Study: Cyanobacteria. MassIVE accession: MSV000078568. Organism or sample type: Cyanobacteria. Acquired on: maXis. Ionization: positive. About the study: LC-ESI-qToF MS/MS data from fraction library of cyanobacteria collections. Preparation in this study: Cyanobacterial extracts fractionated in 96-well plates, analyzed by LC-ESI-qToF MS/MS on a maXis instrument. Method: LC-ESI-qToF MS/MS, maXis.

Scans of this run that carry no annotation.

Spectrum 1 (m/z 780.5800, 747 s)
strong (>30%): 118.121 122.094 685.432
medium (5-30%): 100.114 107.071 116.101 118.082 123.092 124.083 226.949 301.200 388.866 396.248 430.905 566.898 614.864 652.879 686.442 702.860 715.526 716.921 720.181

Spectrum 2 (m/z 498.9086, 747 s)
strong (>30%): 158.964 226.950
medium (5-30%): 90.970 182.892 227.954 228.956 293.972 294.935 320.856 362.924 362.965 430.907 431.910 451.288 482.290 495.566 496.263 496.324 496.493 496.569 496.799 497.327

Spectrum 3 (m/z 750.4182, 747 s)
strong (>30%): 685.430 686.439 709.377 711.368
medium (5-30%): 158.964 205.040 226.948 226.975 362.916 366.904 371.279 379.904 430.900 656.323 687.462 693.350 710.385 712.387 713.363 726.435 746.835 750.415

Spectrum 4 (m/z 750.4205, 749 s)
strong (>30%): 685.434 686.433 709.375 710.382 711.375
medium (5-30%): 146.131 158.963 200.945 226.952 324.840 330.214 389.861 400.317 430.914 480.848 687.432 693.347 695.347 707.569 712.380 726.457 748.841
